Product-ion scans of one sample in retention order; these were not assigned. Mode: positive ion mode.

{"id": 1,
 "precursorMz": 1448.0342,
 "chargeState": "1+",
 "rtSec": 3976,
 "mz": [274.9684, 278.9399, 575.5024, 577.5208, 601.5135, 296.9505, 573.4839, 599.4995, 184.0712, 256.9549, 871.4453, 198.9731, 853.4136, 1074.7245],
 "rel": [100.0, 45.8, 31.2, 24.6, 21.0, 20.4, 14.5, 14.2, 10.5, 10.4, 9.6, 9.2, 9.1, 8.2]}

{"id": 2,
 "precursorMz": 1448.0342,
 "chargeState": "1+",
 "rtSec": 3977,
 "mz": [871.5648, 873.6218, 875.6102, 847.6105, 855.3949, 853.4762, 849.6912, 1430.2964, 601.6697, 573.6856, 874.5701, 575.6926, 599.4913, 845.6299],
 "rel": [100.0, 92.5, 76.1, 69.2, 56.2, 44.9, 41.9, 35.4, 31.2, 25.6, 23.8, 23.5, 21.5, 20.8]}

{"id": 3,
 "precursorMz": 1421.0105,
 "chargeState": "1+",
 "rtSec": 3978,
 "mz": [1403.2261, 873.7023, 1361.4011, 1404.3315, 818.8705, 1363.4354, 816.6810, 794.6082, 799.7373, 1153.7925, 1289.4636, 1232.4156, 1412.3959, 1386.0946],
 "rel": [100.0, 40.8, 37.1, 27.8, 27.4, 25.8, 24.7, 23.7, 23.4, 19.7, 19.0, 16.8, 16.7, 16.5]}

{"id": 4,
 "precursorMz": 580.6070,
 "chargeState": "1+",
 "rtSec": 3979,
 "mz": [562.7618, 300.3762, 314.3540, 563.7023, 561.7153, 324.3995, 268.3376, 310.3638, 545.7273, 552.6660, 481.7120, 548.6984, 520.7094, 267.3047],
 "rel": [100.0, 62.0, 42.4, 23.8, 19.3, 15.2, 11.2, 10.4, 6.6, 6.6, 6.2, 6.0, 5.9, 5.2]}

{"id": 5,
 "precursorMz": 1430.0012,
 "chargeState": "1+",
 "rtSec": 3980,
 "mz": [1412.4198, 1370.3727, 853.6031, 1398.3689, 852.6356, 578.7128, 1356.5260, 1411.6246, 854.7831, 1329.0005, 827.5433, 603.7413, 851.5984, 850.7399],
 "rel": [100.0, 65.1, 58.4, 56.9, 47.0, 42.8, 35.8, 34.5, 28.7, 28.2, 27.8, 25.6, 25.5, 24.1]}

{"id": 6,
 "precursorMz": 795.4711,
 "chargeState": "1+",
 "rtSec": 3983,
 "mz": [421.4263, 403.4251, 777.8246, 778.5542, 615.7253, 339.9863, 739.6971, 654.7119, 614.7014, 264.2102, 776.8390, 184.0175, 736.7423, 632.6625],
 "rel": [100.0, 48.0, 37.7, 29.0, 18.2, 18.0, 16.5, 15.3, 14.4, 12.5, 11.2, 6.9, 6.0, 5.5]}

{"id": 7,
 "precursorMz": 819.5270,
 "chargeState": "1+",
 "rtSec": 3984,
 "mz": [463.5258, 445.5083, 801.8961, 184.0152, 802.6354, 322.0716, 800.9523, 634.7128, 678.8171, 759.9503, 185.0938, 462.2116, 760.7385, 633.8312],
 "rel": [100.0, 68.3, 19.6, 19.2, 16.6, 16.2, 7.9, 6.1, 3.1, 3.0, 2.7, 2.6, 2.5, 2.0]}

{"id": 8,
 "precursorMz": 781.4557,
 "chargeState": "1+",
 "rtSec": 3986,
 "mz": [407.4281, 389.4303, 763.9087, 764.5792, 340.0766, 762.6990, 721.4961, 725.7778, 722.5924, 392.2807, 184.1023, 408.1955, 640.7062, 746.9114],
 "rel": [100.0, 40.1, 26.6, 19.0, 14.1, 7.6, 5.7, 5.3, 3.4, 3.2, 2.9, 2.9, 2.7, 2.6]}

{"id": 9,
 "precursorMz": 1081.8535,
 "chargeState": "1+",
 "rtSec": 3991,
 "mz": [473.3480, 445.3168, 184.0726, 606.5477, 474.3487, 456.3167, 501.3756, 604.5339, 123.9176, 418.2585, 155.9425, 577.8290, 714.8425, 683.1463],
 "rel": [100.0, 29.7, 20.1, 11.8, 9.4, 9.4, 8.6, 7.8, 7.3, 7.3, 6.9, 6.8, 6.4, 6.4]}

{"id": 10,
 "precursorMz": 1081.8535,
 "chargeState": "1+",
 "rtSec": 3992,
 "mz": [1064.0458, 473.3446, 606.6912, 1063.1156, 605.6801, 1050.0697, 445.4308, 474.3654, 1064.8452, 781.8237, 781.1368, 1024.0211, 604.5408, 505.4917],
 "rel": [100.0, 71.2, 52.8, 48.7, 40.4, 28.8, 28.8, 28.5, 28.4, 27.1, 22.7, 22.2, 21.1, 20.5]}

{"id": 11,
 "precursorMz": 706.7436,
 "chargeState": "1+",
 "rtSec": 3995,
 "mz": [688.8171, 689.7395, 184.0647, 648.7804, 687.9133, 580.5023, 565.6685, 670.7804, 674.7798, 671.8790, 643.8861, 672.7794, 646.8708, 579.5719],
 "rel": [100.0, 50.8, 50.1, 24.7, 17.6, 16.8, 8.3, 8.3, 6.6, 6.0, 5.6, 5.5, 5.4, 5.4]}

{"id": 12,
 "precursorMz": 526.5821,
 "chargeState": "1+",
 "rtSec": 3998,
 "mz": [507.7897, 508.7791],
 "rel": [100.0, 13.3]}

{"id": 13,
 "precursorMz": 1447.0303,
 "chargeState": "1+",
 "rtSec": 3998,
 "mz": [1429.1184, 827.7073, 846.6908, 872.8517, 899.1743, 871.7269, 1389.7266, 838.8834, 853.7061, 728.6317, 1154.2255, 717.3522, 793.6106, 870.9436],
 "rel": [100.0, 52.9, 35.2, 34.2, 33.6, 32.4, 31.5, 28.7, 27.9, 25.9, 25.7, 25.0, 23.6, 22.9]}

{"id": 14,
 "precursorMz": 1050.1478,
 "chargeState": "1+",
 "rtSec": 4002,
 "mz": [525.5793, 526.5828, 524.5760, 268.2994, 296.3305, 297.3339, 269.3028, 507.5684],
 "rel": [100.0, 50.4, 48.9, 2.5, 2.3, 1.8, 1.7, 1.6]}

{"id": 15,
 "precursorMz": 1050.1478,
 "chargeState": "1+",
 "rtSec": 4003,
 "mz": [525.6422, 524.7125, 526.6096, 527.4083, 1031.9849],
 "rel": [100.0, 53.9, 50.0, 1.9, 1.1]}

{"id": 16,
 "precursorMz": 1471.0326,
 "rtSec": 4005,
 "mz": [867.7024, 869.6311, 1453.4376, 868.6082, 894.6514, 877.5323, 851.6544, 895.7041, 875.8030, 844.7311, 896.6588, 849.7764, 893.7933, 1452.5757],
 "rel": [100.0, 90.6, 87.8, 73.5, 71.4, 70.1, 57.8, 52.8, 46.8, 45.7, 44.6, 43.6, 43.5, 43.1]}

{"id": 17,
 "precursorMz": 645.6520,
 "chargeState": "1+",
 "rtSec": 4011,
 "mz": [627.7679, 477.5645, 463.5502, 561.6893, 609.7433, 435.4989, 421.4851, 491.5591, 505.6082, 393.4373, 519.6119, 449.4955, 407.4593, 589.7791],
 "rel": [100.0, 13.3, 12.9, 12.6, 11.9, 11.6, 11.5, 10.6, 10.4, 10.4, 9.9, 9.5, 9.4, 8.2]}

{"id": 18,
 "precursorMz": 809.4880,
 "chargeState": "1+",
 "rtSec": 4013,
 "mz": [435.4950, 417.5002, 792.4753, 340.0252, 434.8430, 436.2196, 791.3428, 305.3524, 750.7136, 333.3632],
 "rel": [100.0, 57.6, 23.1, 18.5, 7.8, 5.7, 3.6, 1.9, 1.6, 1.4]}

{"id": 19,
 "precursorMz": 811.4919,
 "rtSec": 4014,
 "mz": [437.5110, 435.4718, 794.5593, 417.4618, 436.5111, 419.5158, 793.8265, 418.4757, 751.7059, 752.6517, 184.0559, 340.0367, 342.0300, 792.9072],
 "rel": [100.0, 99.1, 52.8, 51.4, 49.9, 49.0, 33.5, 30.5, 25.3, 22.1, 20.6, 15.4, 14.7, 12.5]}

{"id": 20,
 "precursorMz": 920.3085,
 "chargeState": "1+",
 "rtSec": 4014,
 "mz": [184.0728, 221.0837, 225.0422, 149.0444, 239.0942, 299.0608, 281.0502, 295.1022, 167.0548, 355.0686, 369.1205, 207.0318, 124.9995, 209.0111],
 "rel": [100.0, 50.8, 47.1, 32.9, 29.2, 26.7, 17.3, 13.4, 8.3, 7.4, 4.5, 3.8, 3.2, 2.7]}

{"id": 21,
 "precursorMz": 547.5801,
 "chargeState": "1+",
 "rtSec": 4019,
 "mz": [529.5822, 530.5727, 151.0909, 393.4365, 474.5081, 421.4754, 463.4795, 435.5052, 477.6636, 295.2768, 193.1808, 351.4106, 306.3170, 278.2959],
 "rel": [100.0, 37.7, 13.8, 13.3, 12.2, 12.0, 11.3, 11.1, 10.8, 10.8, 10.5, 10.4, 9.2, 9.2]}

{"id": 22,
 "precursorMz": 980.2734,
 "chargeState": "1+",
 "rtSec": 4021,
 "mz": [299.0609, 149.0445, 359.0276, 221.0838, 225.0423, 281.0504, 285.0087, 341.0168, 239.0943, 355.0691, 344.9754, 167.0550, 415.0353, 400.9837],
 "rel": [100.0, 99.4, 91.7, 74.5, 73.4, 66.0, 58.2, 52.4, 45.7, 44.5, 32.8, 25.3, 17.9, 15.9]}

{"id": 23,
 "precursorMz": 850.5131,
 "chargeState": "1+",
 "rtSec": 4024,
 "mz": [832.9204, 791.8523, 794.7740, 709.7616, 833.7424, 790.9093, 831.9355, 184.0959, 818.6975, 667.7261, 763.4835, 815.9102, 522.5189, 562.5920],
 "rel": [100.0, 44.6, 30.8, 30.3, 28.3, 27.3, 26.7, 25.0, 21.8, 16.6, 12.9, 11.5, 11.0, 10.9]}

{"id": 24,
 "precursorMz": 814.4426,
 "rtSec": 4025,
 "mz": [184.0290, 796.8531, 629.6968, 797.8458, 795.8661, 521.6121, 549.5587, 543.4844, 569.5344, 392.3882, 754.8519, 184.9907, 476.4691, 423.4101],
 "rel": [100.0, 81.7, 66.5, 66.0, 52.1, 46.4, 28.3, 25.2, 22.8, 16.0, 14.0, 13.4, 12.8, 10.5]}

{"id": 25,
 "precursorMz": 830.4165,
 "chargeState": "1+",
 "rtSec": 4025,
 "mz": [689.7543, 184.0277, 811.8795, 812.9930, 771.8047, 770.7828, 773.8435, 772.7955, 769.8558, 185.0533, 794.5377, 813.8739, 798.7936],
 "rel": [100.0, 21.5, 12.8, 9.0, 4.3, 2.7, 1.5, 1.4, 1.4, 1.2, 1.1, 1.1, 1.1]}

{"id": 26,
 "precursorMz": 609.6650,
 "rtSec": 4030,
 "mz": [355.1244, 591.7601, 590.7790, 592.7005, 563.7239, 577.3929, 371.1173, 281.1191, 300.3722, 553.5671, 221.0774, 267.1679, 562.8641, 593.3464],
 "rel": [100.0, 37.2, 29.5, 11.0, 8.6, 5.5, 5.5, 4.9, 4.1, 3.7, 3.7, 3.2, 2.1, 1.9]}

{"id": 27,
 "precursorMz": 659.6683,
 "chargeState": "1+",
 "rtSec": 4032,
 "mz": [641.7542, 623.7387, 601.6644, 351.3517, 365.3894, 379.3672, 603.6925, 435.4488, 449.4998, 477.5281, 407.4242, 309.2783, 642.6849, 323.3042],
 "rel": [100.0, 10.8, 9.5, 9.1, 9.0, 8.8, 8.4, 8.4, 8.3, 8.2, 8.1, 7.8, 7.8, 7.6]}

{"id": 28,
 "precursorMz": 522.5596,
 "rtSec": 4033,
 "mz": [522.6727, 521.9067],
 "rel": [100.0, 10.8]}

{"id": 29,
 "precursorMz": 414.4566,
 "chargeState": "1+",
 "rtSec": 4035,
 "mz": [358.4205, 359.0221, 414.4551],
 "rel": [100.0, 7.8, 3.2]}

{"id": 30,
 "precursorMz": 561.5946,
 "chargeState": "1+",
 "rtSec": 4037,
 "mz": [543.6531, 393.4620, 407.4702, 477.5846, 449.5163, 379.4515, 435.5202, 491.5886, 337.3867, 351.4126, 365.4163, 309.3424, 165.1622, 542.6980],
 "rel": [100.0, 17.1, 15.2, 14.7, 14.3, 13.5, 12.7, 12.6, 12.5, 11.7, 11.7, 10.8, 10.4, 10.3]}

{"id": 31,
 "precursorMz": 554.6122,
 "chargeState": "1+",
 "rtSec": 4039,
 "mz": [535.8913, 536.8151],
 "rel": [100.0, 5.4]}

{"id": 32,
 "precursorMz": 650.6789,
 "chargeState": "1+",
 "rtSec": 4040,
 "mz": [632.7808, 323.3617, 295.3185, 326.3635, 633.7311, 354.4113, 340.4030, 368.4270, 631.9467, 590.5071, 592.6825, 604.7303, 537.7855, 615.7602],
 "rel": [100.0, 25.8, 20.8, 17.8, 14.6, 12.9, 6.3, 4.3, 3.7, 3.6, 3.4, 3.3, 3.2, 3.0]}

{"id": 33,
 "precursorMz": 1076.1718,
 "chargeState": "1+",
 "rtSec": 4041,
 "mz": [524.5759, 552.6066, 553.6100, 525.5793, 538.5908, 539.5943, 296.3304, 268.2996, 297.3336, 534.5967, 507.5662, 506.5644, 535.5998],
 "rel": [100.0, 96.5, 86.2, 78.5, 10.1, 7.8, 7.3, 2.9, 2.4, 1.5, 1.3, 1.1, 1.1]}

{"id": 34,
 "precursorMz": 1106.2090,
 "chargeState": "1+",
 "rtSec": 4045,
 "mz": [553.6090, 552.6057, 554.6123, 296.3303, 297.3335, 535.5987],
 "rel": [100.0, 51.7, 50.1, 3.8, 2.4, 1.3]}

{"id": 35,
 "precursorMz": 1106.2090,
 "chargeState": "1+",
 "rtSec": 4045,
 "mz": [553.7133, 554.6703, 552.8097],
 "rel": [100.0, 54.0, 52.6]}

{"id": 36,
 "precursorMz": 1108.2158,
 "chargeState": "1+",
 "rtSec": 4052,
 "mz": [554.6129, 555.6163, 553.6093, 556.6184, 552.6068, 297.3350, 296.3300, 298.3364, 536.6078],
 "rel": [100.0, 71.1, 67.8, 15.9, 14.3, 3.7, 2.2, 1.7, 1.0]}

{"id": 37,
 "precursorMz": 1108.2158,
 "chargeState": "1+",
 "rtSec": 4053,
 "mz": [554.7233, 555.6962, 553.7523, 556.6857, 552.7709],
 "rel": [100.0, 68.2, 67.0, 17.7, 17.0]}

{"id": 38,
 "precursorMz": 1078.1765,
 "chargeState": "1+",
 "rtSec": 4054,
 "mz": [553.6099, 525.5792, 554.6130, 552.6066, 524.5757, 526.5825, 296.3303, 297.3336, 268.2991, 473.3501, 269.3031, 535.5988, 507.5691],
 "rel": [100.0, 96.7, 53.3, 49.5, 49.4, 45.0, 5.5, 3.7, 1.9, 1.7, 1.7, 1.6, 1.3]}

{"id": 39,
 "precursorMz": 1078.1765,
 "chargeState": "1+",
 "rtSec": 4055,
 "mz": [553.6986, 525.6835, 524.7589, 552.7329, 554.6583, 526.6284, 527.3445, 555.6649],
 "rel": [100.0, 88.8, 57.4, 52.6, 51.3, 36.7, 2.2, 1.4]}

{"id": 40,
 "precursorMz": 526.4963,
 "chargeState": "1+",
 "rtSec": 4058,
 "mz": [526.4968, 297.3336, 269.3026, 507.5688, 296.3304, 268.2993, 511.4700],
 "rel": [100.0, 1.3, 1.2, 1.2, 1.0, 0.9, 0.7]}

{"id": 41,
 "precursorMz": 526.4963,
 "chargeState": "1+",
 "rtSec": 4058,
 "mz": [507.7106, 508.6536, 269.3212],
 "rel": [100.0, 37.2, 19.3]}

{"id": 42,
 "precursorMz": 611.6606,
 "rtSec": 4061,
 "mz": [356.1021, 355.0817, 357.1007, 593.6490, 594.4850, 578.1788, 221.0306, 592.7360, 372.1385, 281.0259, 371.2080, 547.6595, 222.0421, 301.3750],
 "rel": [100.0, 78.2, 46.4, 14.4, 9.8, 7.4, 7.0, 6.7, 6.7, 6.2, 4.4, 4.1, 4.0, 3.8]}

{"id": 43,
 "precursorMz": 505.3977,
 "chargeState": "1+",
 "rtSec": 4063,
 "mz": [487.4899, 488.4731, 417.2792, 447.4050, 281.1785, 445.4678, 283.1500, 403.4913, 407.4863, 469.4235, 351.3920, 435.4372, 253.1407, 264.9679],
 "rel": [100.0, 14.1, 11.6, 11.1, 10.0, 8.7, 7.2, 5.9, 5.3, 5.1, 4.9, 4.6, 4.3, 4.1]}

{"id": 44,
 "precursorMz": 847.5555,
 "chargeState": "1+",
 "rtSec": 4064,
 "mz": [491.5012, 473.5150, 829.9044, 183.9784, 828.9075, 662.6808, 830.6877, 321.9411, 787.8506, 788.8062, 786.8770, 591.6391, 662.0234, 590.6508],
 "rel": [100.0, 60.4, 31.2, 23.8, 21.7, 14.4, 12.9, 12.5, 10.2, 6.9, 5.2, 5.0, 4.8, 3.7]}

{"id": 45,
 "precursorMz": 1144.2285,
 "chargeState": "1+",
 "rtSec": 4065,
 "mz": [593.7935, 1127.1840, 592.7614, 760.8077, 1113.1439, 552.6960, 553.7780, 540.4885, 892.7556, 810.7832, 1084.9951, 1086.0156, 568.5457, 542.5401],
 "rel": [100.0, 94.9, 69.8, 52.7, 40.1, 39.9, 37.2, 21.7, 21.7, 21.4, 16.5, 14.9, 14.2, 13.0]}

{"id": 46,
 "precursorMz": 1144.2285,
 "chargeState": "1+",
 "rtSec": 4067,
 "mz": [592.7477, 552.7689, 759.8068, 1126.0848, 1111.9667, 891.7788, 1084.2576, 892.7487, 515.4683, 539.4969, 1126.8982, 1085.1272, 760.7278, 1087.1676],
 "rel": [100.0, 42.1, 31.9, 29.3, 22.6, 11.9, 9.5, 8.8, 5.3, 5.1, 5.0, 4.7, 4.1, 3.9]}

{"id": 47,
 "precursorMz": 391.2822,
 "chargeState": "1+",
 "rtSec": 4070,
 "mz": [279.1193, 148.9935, 113.0959, 167.0122, 261.0399, 373.4284, 279.7302, 251.1436, 374.2781, 306.2707, 307.2821],
 "rel": [100.0, 96.1, 35.4, 24.4, 20.1, 7.8, 5.5, 1.5, 1.5, 1.1, 1.0]}

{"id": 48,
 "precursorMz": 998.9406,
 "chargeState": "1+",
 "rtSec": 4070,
 "mz": [184.0727, 746.5100, 980.9394, 630.7551, 669.4948, 106.8772, 761.5724, 159.9632, 119.9650, 676.2183, 406.2338, 170.1568, 361.2230, 445.3047],
 "rel": [100.0, 23.4, 7.7, 5.6, 5.4, 5.0, 5.0, 4.9, 4.8, 4.8, 4.8, 4.7, 4.5, 4.5]}

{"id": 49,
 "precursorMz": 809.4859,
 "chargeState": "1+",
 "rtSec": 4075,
 "mz": [435.5123, 750.6943, 417.5002, 791.8856, 792.6044, 791.0038, 184.0993, 340.0440, 749.5735, 434.8292, 626.5905, 753.7263, 552.7184, 711.8788],
 "rel": [100.0, 55.0, 48.1, 38.8, 25.8, 17.0, 16.6, 14.6, 13.6, 6.5, 6.4, 5.9, 5.5, 5.4]}

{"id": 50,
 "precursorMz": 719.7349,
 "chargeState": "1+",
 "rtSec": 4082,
 "mz": [701.7919, 578.6079, 700.8441, 702.7142, 659.7638, 662.7731, 661.7927, 683.7783, 663.7772, 660.7511, 184.0233, 684.7798, 687.7590, 577.7725],
 "rel": [100.0, 54.8, 35.0, 30.7, 15.9, 12.2, 12.2, 12.0, 11.3, 10.5, 8.5, 7.2, 7.2, 6.6]}

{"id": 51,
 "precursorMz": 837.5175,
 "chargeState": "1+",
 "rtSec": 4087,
 "mz": [463.5273, 445.5410, 778.7483, 340.0457, 819.9919, 820.6603, 818.7755, 777.7804, 780.8038, 464.4324, 781.8126, 446.3908, 480.7077, 319.3237],
 "rel": [100.0, 54.6, 19.1, 12.6, 9.7, 8.6, 2.3, 2.3, 2.0, 1.9, 1.8, 1.5, 1.3, 1.2]}

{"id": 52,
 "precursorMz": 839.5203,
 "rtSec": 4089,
 "mz": [465.5274, 463.4803, 464.5378, 447.5375, 779.7821, 780.7793, 445.5094, 792.8220, 821.9650, 762.6342, 822.6567, 821.0237, 654.7311, 339.9703],
 "rel": [100.0, 99.7, 58.8, 54.1, 50.1, 48.6, 47.8, 47.2, 41.7, 30.1, 28.6, 24.0, 16.7, 10.3]}

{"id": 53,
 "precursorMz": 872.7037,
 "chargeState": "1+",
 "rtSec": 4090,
 "mz": [184.0460, 854.9436, 854.0007, 687.7247, 855.9059, 812.8809, 731.8993, 814.8710, 813.8325, 552.6438, 553.5930, 615.7020, 524.5979, 840.9857],
 "rel": [100.0, 39.2, 18.9, 10.9, 8.1, 8.0, 7.4, 5.7, 5.5, 4.9, 4.1, 3.5, 3.1, 2.9]}

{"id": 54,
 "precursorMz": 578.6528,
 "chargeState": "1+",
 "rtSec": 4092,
 "mz": [560.6131, 324.3618, 294.3148, 561.6152, 200.2008, 296.3299, 268.2994, 95.0853, 322.3452],
 "rel": [100.0, 90.5, 84.2, 35.1, 28.9, 28.8, 25.3, 25.2, 25.1]}

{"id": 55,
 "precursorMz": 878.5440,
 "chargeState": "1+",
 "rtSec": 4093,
 "mz": [184.0727, 283.2620, 124.9996, 598.4872, 95.0853, 109.1010, 597.4880, 860.8259, 135.1167, 121.0999, 149.1334, 123.1156],
 "rel": [100.0, 3.0, 3.0, 2.5, 2.3, 1.9, 1.7, 1.2, 1.1, 1.0, 1.0, 1.0]}

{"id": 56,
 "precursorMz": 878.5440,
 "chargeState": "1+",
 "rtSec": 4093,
 "mz": [860.9957, 859.9485, 597.5884, 819.7566, 595.6874, 598.6246, 737.7625, 184.0147, 861.8617, 599.6311, 818.8958, 596.7362, 600.6672, 820.9313],
 "rel": [100.0, 49.8, 41.8, 32.8, 32.0, 31.2, 26.3, 24.2, 20.0, 13.6, 13.3, 13.1, 12.0, 9.6]}

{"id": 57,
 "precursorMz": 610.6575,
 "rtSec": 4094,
 "mz": [355.0693, 301.3290, 221.0838, 300.3257, 299.0605, 281.0500, 357.3910, 239.0939, 415.0341, 149.0449, 591.6610, 285.0089, 400.9834, 296.3313],
 "rel": [100.0, 19.4, 18.7, 14.5, 13.9, 11.2, 10.5, 10.4, 10.1, 10.0, 9.8, 9.6, 6.5, 5.0]}

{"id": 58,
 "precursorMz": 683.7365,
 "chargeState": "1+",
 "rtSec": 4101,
 "mz": [553.6097, 552.6068, 132.1380, 133.1412, 296.3305, 535.5995, 297.3337],
 "rel": [100.0, 20.3, 18.7, 3.5, 1.2, 1.1, 1.1]}

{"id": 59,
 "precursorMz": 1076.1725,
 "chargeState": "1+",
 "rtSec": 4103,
 "mz": [552.6061, 524.5753, 296.3302, 268.2991, 534.5966, 506.5643, 300.3250, 553.6099, 525.5779, 282.3146, 272.2940],
 "rel": [100.0, 96.5, 28.8, 10.7, 6.0, 5.6, 3.2, 2.3, 2.1, 1.2, 1.2]}

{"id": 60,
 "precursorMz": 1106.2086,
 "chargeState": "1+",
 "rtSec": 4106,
 "mz": [553.6097, 552.6064, 554.6130, 296.3296, 297.3332, 535.5967],
 "rel": [100.0, 48.6, 48.4, 3.0, 3.0, 1.3]}

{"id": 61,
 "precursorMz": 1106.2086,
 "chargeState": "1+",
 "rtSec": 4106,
 "mz": [553.6846, 552.7627, 554.6331, 555.3770],
 "rel": [100.0, 54.6, 50.9, 2.2]}

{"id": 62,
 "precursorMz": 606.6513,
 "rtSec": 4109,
 "mz": [340.4218, 284.3278, 300.3671, 588.7489, 341.1628, 284.9762, 589.7349, 587.7934, 298.3699, 270.3387, 368.4115, 266.3240, 546.5897, 301.0215],
 "rel": [100.0, 79.1, 20.9, 14.5, 6.3, 5.7, 4.6, 2.6, 1.9, 1.9, 1.6, 1.5, 1.4, 1.3]}

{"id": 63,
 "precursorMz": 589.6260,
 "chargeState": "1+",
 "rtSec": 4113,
 "mz": [571.7010, 435.4949, 421.5099, 365.4362, 505.6166, 351.4317, 407.4936, 393.4811, 379.4586, 151.1285, 519.6021, 491.6750, 323.3713, 193.1846],
 "rel": [100.0, 14.2, 14.1, 13.5, 13.4, 12.2, 12.1, 11.8, 11.7, 11.6, 10.3, 8.9, 8.8, 8.7]}

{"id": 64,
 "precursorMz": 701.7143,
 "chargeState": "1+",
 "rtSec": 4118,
 "mz": [683.8213, 682.9424, 643.7545, 665.8105, 365.4121, 407.4536, 449.5339, 337.3506, 477.5759, 351.3912, 393.4428, 309.3041, 613.6821, 421.4785],
 "rel": [100.0, 11.9, 9.8, 9.5, 8.3, 7.9, 7.6, 7.5, 7.5, 7.4, 7.2, 7.1, 7.0, 6.9]}

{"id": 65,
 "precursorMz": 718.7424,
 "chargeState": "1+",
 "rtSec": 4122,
 "mz": [701.8062, 700.8311, 577.5968, 683.8033, 699.8998, 660.8312, 686.8839, 662.7902, 490.5858, 184.0216, 661.7761, 685.8320, 682.9167, 658.8374],
 "rel": [100.0, 50.8, 48.6, 12.1, 12.0, 10.9, 7.7, 6.6, 6.4, 5.9, 4.0, 3.8, 3.4, 3.3]}

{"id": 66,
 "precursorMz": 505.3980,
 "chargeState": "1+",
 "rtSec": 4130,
 "mz": [487.5367, 488.4378, 486.6619, 447.3521, 281.2151, 151.1375, 253.0151, 393.4803, 445.4404, 125.1154, 379.4483, 469.4733, 407.4238, 463.5389],
 "rel": [100.0, 15.6, 13.0, 11.0, 8.9, 8.8, 7.9, 7.3, 7.2, 6.5, 5.7, 5.6, 5.1, 5.1]}

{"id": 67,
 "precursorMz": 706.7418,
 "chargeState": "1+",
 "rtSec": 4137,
 "mz": [671.7936, 689.8430, 688.8721, 653.7993, 687.8783, 184.0688, 622.8329, 632.7881, 672.7865, 674.9116, 436.4572, 324.3715, 613.7880, 648.7777],
 "rel": [100.0, 32.9, 27.1, 11.4, 6.4, 5.7, 5.4, 4.4, 3.0, 2.9, 2.5, 2.3, 2.1, 2.0]}

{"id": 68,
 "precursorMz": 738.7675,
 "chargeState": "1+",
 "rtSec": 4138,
 "mz": [720.7935, 607.7218, 721.6747, 703.8473, 719.9231, 681.8783, 680.7087, 685.8407, 673.8457, 378.2562, 682.7231, 606.8382, 650.8646, 631.7832],
 "rel": [100.0, 62.8, 39.1, 25.7, 22.5, 21.8, 19.0, 18.3, 17.5, 16.7, 16.1, 12.8, 11.0, 10.7]}

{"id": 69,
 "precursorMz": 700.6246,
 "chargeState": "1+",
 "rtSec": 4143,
 "mz": [683.7167, 682.8168, 568.7396, 681.8617, 569.7382, 567.7709, 642.6921, 572.7365, 554.8433, 582.7519, 641.8079, 640.7216, 665.7628, 553.9032],
 "rel": [100.0, 60.7, 27.1, 23.1, 13.7, 8.6, 8.4, 8.4, 7.2, 5.1, 5.1, 5.1, 5.0, 4.2]}

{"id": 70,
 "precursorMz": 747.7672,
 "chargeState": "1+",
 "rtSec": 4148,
 "mz": [184.0727, 185.0763, 729.7704, 97.1009, 123.1165, 109.1009, 95.0853, 606.5550, 111.1169, 463.2183, 124.9991],
 "rel": [100.0, 13.3, 3.0, 2.9, 2.6, 2.3, 2.0, 1.9, 1.8, 1.1, 1.1]}

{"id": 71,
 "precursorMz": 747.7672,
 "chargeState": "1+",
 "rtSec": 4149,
 "mz": [729.8344, 606.6208, 184.0478, 730.7797, 605.6964, 711.7367, 689.6987, 687.7238, 715.9297, 649.6702, 688.7312, 673.7308, 671.7544, 519.7000],
 "rel": [100.0, 57.7, 21.1, 13.2, 7.2, 6.6, 5.2, 4.3, 3.7, 3.5, 3.5, 3.5, 3.5, 3.3]}

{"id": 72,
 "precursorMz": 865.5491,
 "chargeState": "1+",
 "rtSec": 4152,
 "mz": [491.5556, 473.5722, 340.0247, 847.9275, 848.6263, 846.9453, 806.8585, 490.2885, 389.3925, 492.5638, 305.3538, 809.8356, 417.4436, 805.9395],
 "rel": [100.0, 66.4, 12.0, 10.2, 10.1, 5.7, 4.3, 2.3, 2.0, 1.8, 1.8, 1.5, 1.5, 1.4]}

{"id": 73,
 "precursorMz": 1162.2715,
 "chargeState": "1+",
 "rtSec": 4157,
 "mz": [581.6404, 582.6441, 580.6373, 563.6312, 324.3614, 296.3292, 297.3315],
 "rel": [100.0, 46.5, 46.4, 2.0, 1.4, 1.3, 1.1]}

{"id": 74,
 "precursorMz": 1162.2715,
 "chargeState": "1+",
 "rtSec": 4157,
 "mz": [581.7735, 580.8794, 582.6724, 583.4553],
 "rel": [100.0, 51.5, 49.9, 1.8]}

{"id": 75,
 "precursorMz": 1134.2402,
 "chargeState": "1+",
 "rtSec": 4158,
 "mz": [553.6094, 581.6405, 582.6443, 552.6061, 554.6128, 580.6378, 296.3296, 297.3336, 563.6321, 325.3656, 535.6054],
 "rel": [100.0, 96.9, 51.9, 51.4, 47.4, 43.3, 5.4, 3.8, 1.6, 1.4, 1.2]}

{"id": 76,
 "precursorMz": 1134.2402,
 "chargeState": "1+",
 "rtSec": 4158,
 "mz": [581.7365, 553.7028, 582.7010, 580.7888, 552.7332, 554.6981, 583.3307],
 "rel": [100.0, 87.3, 51.5, 49.0, 48.1, 45.4, 2.8]}

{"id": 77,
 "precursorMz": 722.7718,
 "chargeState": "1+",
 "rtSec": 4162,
 "mz": [705.8243, 687.8434, 704.9572, 669.8005, 647.7737, 703.9564, 662.8413, 687.0094, 664.8024, 364.2576, 706.6394, 646.9711, 659.8369, 650.8378],
 "rel": [100.0, 47.6, 39.0, 14.4, 9.8, 8.4, 4.8, 3.6, 3.6, 2.7, 2.4, 2.3, 2.2, 2.1]}

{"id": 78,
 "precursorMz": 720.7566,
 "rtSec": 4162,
 "mz": [184.0727, 268.2996, 702.7454, 95.0854, 97.1012, 298.3105, 155.1173, 109.1009, 123.1161, 111.1168, 185.0752, 580.6248, 335.3394, 648.6496],
 "rel": [100.0, 5.2, 4.5, 4.4, 4.0, 3.9, 3.4, 3.2, 3.2, 3.0, 2.5, 2.3, 2.2, 1.8]}

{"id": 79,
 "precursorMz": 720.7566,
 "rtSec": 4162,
 "mz": [703.8160, 702.9966, 685.8618, 701.9293, 184.0813, 579.6677, 367.4030, 339.4173, 647.8751, 507.4991, 269.3085, 660.5835, 297.3535, 605.7769],
 "rel": [100.0, 49.9, 30.6, 13.2, 6.4, 6.1, 5.9, 5.6, 5.5, 5.0, 4.8, 4.8, 4.7, 4.6]}

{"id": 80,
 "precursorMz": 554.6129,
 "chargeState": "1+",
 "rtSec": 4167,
 "mz": [535.8284, 536.7612],
 "rel": [100.0, 7.6]}

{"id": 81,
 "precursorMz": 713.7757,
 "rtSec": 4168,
 "mz": [582.6446, 581.6407, 132.1380, 713.7697, 133.1412, 580.6376, 564.6348, 123.1168, 109.1009, 325.3654, 297.3334],
 "rel": [100.0, 38.9, 16.7, 12.1, 5.6, 5.2, 1.4, 1.2, 1.1, 1.0, 1.0]}

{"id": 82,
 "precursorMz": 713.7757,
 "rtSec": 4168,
 "mz": [582.7440, 581.7899, 580.8043, 695.8081, 583.5519, 694.8483],
 "rel": [100.0, 80.9, 13.4, 5.2, 4.8, 1.8]}

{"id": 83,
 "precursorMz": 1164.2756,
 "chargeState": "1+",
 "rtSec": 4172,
 "mz": [582.6440, 581.6403, 583.6475, 580.6371, 584.6501, 564.6342, 297.3333, 325.3657, 565.6342, 296.3316, 324.3619, 269.3008],
 "rel": [100.0, 66.9, 66.6, 18.4, 17.4, 1.7, 1.7, 1.3, 1.2, 1.2, 1.1, 1.1]}

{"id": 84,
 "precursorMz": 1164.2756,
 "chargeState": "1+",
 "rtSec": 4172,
 "mz": [582.7438, 581.7773, 583.7036, 584.6837, 580.7799],
 "rel": [100.0, 67.2, 64.5, 18.5, 16.5]}

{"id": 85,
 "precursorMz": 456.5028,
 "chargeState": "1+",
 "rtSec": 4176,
 "mz": [301.3285, 302.3313, 300.3248, 330.3618, 340.3846, 329.3572, 312.3543, 444.2996, 173.8784, 445.9168, 259.1182, 159.1094, 315.9701],
 "rel": [100.0, 90.0, 26.7, 7.8, 7.2, 5.3, 4.2, 3.4, 3.3, 3.3, 3.2, 3.2, 2.8]}

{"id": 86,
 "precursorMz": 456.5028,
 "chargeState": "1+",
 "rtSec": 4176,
 "mz": [301.3104, 302.3325, 300.3191, 438.4197],
 "rel": [100.0, 88.1, 26.1, 1.5]}

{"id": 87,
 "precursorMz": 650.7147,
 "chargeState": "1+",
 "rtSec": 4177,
 "mz": [633.7607, 632.8845, 323.3808, 295.3262, 356.4237, 398.4205, 300.3452, 632.1536, 153.0877, 267.2986, 139.0938, 326.3771, 368.4513, 619.7710],
 "rel": [100.0, 32.2, 18.6, 16.0, 11.2, 11.2, 10.1, 7.8, 3.9, 3.2, 2.3, 2.3, 2.1, 2.1]}

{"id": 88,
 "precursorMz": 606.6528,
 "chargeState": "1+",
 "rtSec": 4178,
 "mz": [588.8287, 587.8940, 589.7932],
 "rel": [100.0, 8.5, 5.2]}

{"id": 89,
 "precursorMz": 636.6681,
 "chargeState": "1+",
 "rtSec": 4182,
 "mz": [328.3563, 356.3871, 324.3612, 352.3923, 618.6893, 380.4232, 300.3248, 327.3438, 590.6584, 326.3403, 338.3769, 310.3455, 300.2892, 296.3297],
 "rel": [100.0, 88.5, 85.5, 45.5, 38.1, 37.6, 36.4, 25.9, 20.2, 20.2, 19.3, 18.4, 7.5, 7.1]}

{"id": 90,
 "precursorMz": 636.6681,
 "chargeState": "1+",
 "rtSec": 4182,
 "mz": [618.7556, 356.4280, 328.3918, 300.3291, 619.7520, 604.7200, 380.4393, 575.8217, 590.8203, 576.6724, 384.4220, 357.3320],
 "rel": [100.0, 88.6, 75.1, 46.6, 45.0, 34.3, 9.1, 8.2, 7.2, 6.3, 5.3, 4.9]}

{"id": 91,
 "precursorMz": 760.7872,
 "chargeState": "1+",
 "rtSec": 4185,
 "mz": [184.0728, 185.0765, 124.9995, 743.7817],
 "rel": [100.0, 12.3, 2.6, 1.0]}

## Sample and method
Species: Homo sapiens
Instrument: LTQ Orbitrap Velos
Sample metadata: treatment: mock infection (control); method: lipidomics LC-MS/MS, HSST3 column, positive mode; time: 24 h; material: primary lung fibroblasts
Project: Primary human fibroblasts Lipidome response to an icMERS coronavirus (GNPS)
